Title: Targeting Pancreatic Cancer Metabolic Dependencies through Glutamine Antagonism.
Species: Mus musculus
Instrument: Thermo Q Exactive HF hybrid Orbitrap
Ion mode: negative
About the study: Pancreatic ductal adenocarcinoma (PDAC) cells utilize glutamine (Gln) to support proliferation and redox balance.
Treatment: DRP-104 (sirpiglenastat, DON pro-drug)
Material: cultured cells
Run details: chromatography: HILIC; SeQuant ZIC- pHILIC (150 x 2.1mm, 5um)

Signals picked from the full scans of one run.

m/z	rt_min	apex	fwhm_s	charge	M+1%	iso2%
165.9784	12.56	2.7e4	35	-	-	-
322.0437	12.58	1.7e5	12	-	-	-
172.0240	12.58	4.0e4	20	-	-	-
78.0317	12.58	3.8e4	20	-	-	-
346.0547	12.58	3.3e4	23	-	-	-
482.8513	12.58	2.7e4	8	-	-	-
311.7389	12.58	2.6e4	16	-	-	-
139.0058	12.60	1.7e5	44	-	-	-
543.0071	12.60	1.2e5	9	1	17	-
524.9974	12.60	4.6e4	8	-	-	-
323.1351	12.60	4.0e4	8	-	-	-
552.9912	12.60	3.2e4	11	-	-	-
364.0222	12.63	1.1e5	10	-	-	-
618.0832	12.63	7.2e4	15	-	-	-
121.9235	12.63	6.5e4	5	-	-	-
194.0241	12.63	6.1e4	13	-	-	-
121.9005	12.63	5.2e4	8	-	-	-
78.0191	12.63	4.8e4	5	-	-	-
121.9442	12.63	4.0e4	10	-	-	-
363.0969	12.63	3.7e4	17	-	-	-
487.6929	12.63	3.7e4	16	-	-	-
71.0531	12.63	3.3e4	8	-	-	-
613.1384	12.63	3.2e4	16	-	-	-
78.0418	12.63	3.1e4	8	-	-	-
360.0149	12.65	1.7e5	10	-	-	-
190.0171	12.65	1.2e5	12	-	-	-
68.0494	12.65	3.3e4	11	-	-	-
96.9858	12.67	1.6e5	8	-	-	-
380.9436	12.67	1.4e5	9	1	10	-
78.9706	12.67	7.3e4	11	-	-	-
169.0296	12.67	6.4e4	9	-	-	-
146.0453	12.67	5.6e4	8	-	-	-
75.0076	12.67	3.2e4	33	-	-	-
76.9811	12.67	3.0e4	24	-	-	-
117.0410	12.67	2.9e4	9	-	-	-
161.0450	12.67	2.9e4	13	-	-	-
325.9438	12.67	2.9e4	13	-	-	-
248.9722	12.67	2.8e4	24	-	-	-
71.0532	12.67	2.8e4	7	-	-	-
448.0029	12.67	2.8e4	25	-	-	-
73.0283	12.70	8.7e4	11	-	-	-
248.9562	12.70	5.6e4	9	-	-	-
121.9261	12.70	5.6e4	7	-	-	-
169.9929	12.70	4.3e4	14	-	-	-
78.0217	12.70	3.7e4	9	-	-	-
78.0439	12.70	3.4e4	7	-	-	-
93.0175	12.70	3.3e4	52	-	-	-
121.9475	12.70	3.1e4	11	-	-	-
121.9031	12.70	2.9e4	8	-	-	-
511.1055	12.70	2.9e4	15	-	-	-
94.9625	12.72	9.4e4	5	-	-	-
85.0283	12.72	3.6e4	26	-	-	-
91.0048	12.72	3.5e4	16	-	-	-
338.8770	12.72	3.0e4	11	-	-	-
234.9128	12.72	2.7e4	14	-	-	-
96.9512	12.74	1.5e5	17	-	-	-
476.0731	12.74	1.1e5	13	-	-	-
78.9454	12.74	6.2e4	16	-	-	-
168.9506	12.74	5.9e4	11	-	-	-
251.0027	12.74	3.2e4	13	-	-	-
166.0151	12.74	2.9e4	18	-	-	-
253.0491	12.76	9.0e4	11	-	-	-
402.9216	12.76	4.7e4	13	-	-	-
78.9709	12.76	4.5e4	10	-	-	-
169.0305	12.76	3.6e4	8	-	-	-
384.9111	12.76	3.3e4	14	-	-	-
436.1559	12.76	2.9e4	17	-	-	-
347.0387	12.78	1.6e5	13	1	9	-
399.0083	12.78	9.6e4	13	1	13	-
450.1003	12.78	8.9e4	9	1	13	-
274.1036	12.78	7.2e4	14	1	11	-
306.1728	12.78	2.9e4	24	-	-	-
166.0920	12.78	2.7e4	24	-	-	-
399.0448	12.80	4.2e4	14	-	-	-
78.9656	12.82	3.2e4	33	-	-	-
76.9565	12.82	2.9e4	16	-	-	-
171.0402	12.84	6.9e4	10	-	-	-
127.9825	12.84	3.6e4	9	-	-	-
305.9804	12.84	3.1e4	22	-	-	-
172.9156	12.84	2.9e4	18	-	-	-
185.0560	12.87	5.4e4	12	-	-	-
163.0722	12.87	4.3e4	25	-	-	-
170.0201	12.87	2.7e4	10	-	-	-
154.0617	12.89	3.2e4	13	-	-	-
231.0265	12.91	8.9e4	12	-	-	-
138.9790	12.91	5.6e4	16	-	-	-
163.0728	12.91	4.3e4	22	-	-	-
162.9595	12.91	2.6e4	25	-	-	-
95.9789	12.93	1.9e5	57	-	-	-
384.9652	12.93	1.4e5	14	1	7	-
96.9758	12.93	9.3e4	28	-	-	-
94.9964	12.95	1.2e5	33	-	-	-
173.9565	12.95	5.6e4	22	1	15	-
169.0975	12.95	3.1e4	54	-	-	-
174.9536	12.95	3.0e4	20	-	-	-
76.9813	12.95	2.9e4	32	-	-	-
235.9527	12.95	2.9e4	22	-	-	-
104.0343	12.95	2.7e4	9	-	-	-
94.9628	12.97	1.1e5	19	-	-	-
232.9238	12.97	9.3e4	16	-	-	-
